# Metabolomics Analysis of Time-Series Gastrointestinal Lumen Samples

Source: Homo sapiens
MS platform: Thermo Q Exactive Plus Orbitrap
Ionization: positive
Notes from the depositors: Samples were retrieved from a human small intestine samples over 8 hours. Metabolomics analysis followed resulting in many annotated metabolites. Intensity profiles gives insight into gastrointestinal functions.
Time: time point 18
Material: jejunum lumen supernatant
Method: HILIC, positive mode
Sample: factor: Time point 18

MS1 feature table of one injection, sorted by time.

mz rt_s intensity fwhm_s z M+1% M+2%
191.1797 64 7.9e5 2 - - -
360.3115 64 7.4e5 2 - - -
306.1918 64 6.5e5 2 - - -
458.3484 64 6.1e5 2 - - -
334.2230 64 4.6e5 2 - - -
352.3068 64 3.2e5 2 - - -
135.0807 64 3.2e5 3 - - -
384.2750 64 2.5e5 5 - - -
438.3796 64 2.4e5 3 - - -
217.1074 64 2.4e5 2 - - -
293.1964 64 2.3e5 2 - - -
345.2041 64 2.3e5 2 - - -
310.2225 64 2.2e5 2 - - -
347.2911 64 2.0e5 2 - - -
326.3059 64 1.9e5 2 - - -
271.1548 64 1.8e5 2 - - -
144.9825 65 1.3e6 10 1 7 -
376.3065 65 9.0e5 2 - - -
235.1546 65 6.2e5 2 - - -
101.0599 65 3.7e5 2 - - -
274.1442 65 3.4e5 1 - - -
424.3640 65 3.0e5 2 - - -
421.2914 65 2.9e5 2 - - -
396.1122 65 2.6e5 2 - - -
354.1013 65 1.7e6 2 1 18 -
136.0219 65 1.1e6 2 - - -
415.3902 65 7.7e5 2 1 32 -
298.2747 65 5.2e5 2 - - -
343.3326 65 4.0e5 2 - - -
221.1388 65 3.3e5 2 - - -
238.1655 65 3.2e5 1 - - -
92.0371 65 3.2e5 6 - - -
217.1627 65 3.1e5 3 - - -
280.2640 65 2.8e5 2 - - -
252.1810 65 2.7e5 2 - - -
399.1595 65 1.9e5 2 - - -
74.0965 66 2.3e6 3 - - -
200.2013 66 1.6e6 2 - - -
331.1295 66 1.0e6 4 1 19 -
422.3749 66 1.0e6 2 1 31 -
279.1381 66 3.9e5 3 - - -
256.0618 66 3.5e5 3 - - -
502.3743 66 2.4e5 2 - - -
420.3328 66 1.9e5 2 - - -
337.3303 66 1.9e5 2 - - -
482.4064 66 1.7e5 2 - - -
73.0649 66 8.7e5 4 - - -
468.3904 66 1.9e5 2 - - -
224.1861 67 2.3e6 2 1 10 -
131.1069 67 1.0e6 2 - - -
252.2176 67 8.5e5 2 - - -
257.2228 67 7.0e5 2 - - -
256.2277 67 5.1e5 2 - - -
335.1607 67 2.4e5 2 - - -
346.2598 67 2.3e5 3 - - -
172.1699 67 1.0e6 2 - - -
149.0600 67 5.1e5 2 - - -
180.1023 67 5.0e5 3 - - -
124.0872 67 4.6e5 11 - - -
214.0355 67 3.9e5 5 - - -
211.0973 67 2.7e5 2 - - -
240.1809 67 2.7e5 2 - - -
180.1598 68 4.4e5 3 - - -
315.1345 68 4.4e5 3 1 17 -
242.2120 68 3.1e5 5 - - -
164.1366 68 2.1e5 4 - - -
243.2073 68 2.1e5 2 - - -
211.1336 68 1.8e5 5 - - -
512.4165 68 1.8e5 2 - - -
249.1704 68 1.8e5 2 - - -
250.1785 68 5.5e5 2 - - -
193.1592 68 4.7e5 2 - - -
211.1699 68 4.4e5 2 - - -
290.0698 68 3.2e5 1 - - -
460.2702 68 2.9e5 3 1 37 -
113.0599 68 2.8e5 3 - - -
330.2646 68 2.6e5 2 - - -
175.1485 68 2.1e5 2 - - -
370.3324 68 1.9e5 4 - - -
214.1481 69 6.0e5 15 - - -
229.1921 69 3.0e5 3 - - -
300.2176 69 2.5e5 2 - - -
214.1803 69 2.3e6 2 1 15 -
259.2387 69 6.6e5 2 1 15 -
432.2388 69 6.2e5 3 1 31 -
102.0915 69 5.0e5 2 - - -
149.1175 69 4.2e5 2 - - -
214.0298 69 4.2e5 6 - - -
404.2074 69 3.7e5 2 - - -
191.1282 69 3.3e5 2 - - -
356.2437 69 2.4e5 3 - - -
184.1701 69 2.4e5 2 - - -
387.1809 69 2.1e5 2 - - -
183.1020 70 7.3e5 2 1 12 -
246.1705 70 5.3e5 2 - - -
218.1392 70 3.2e5 2 - - -
208.1548 70 1.9e5 2 - - -
216.1600 70 1.8e5 3 - - -
144.1386 70 1.8e5 2 - - -
280.1762 70 1.8e5 2 - - -
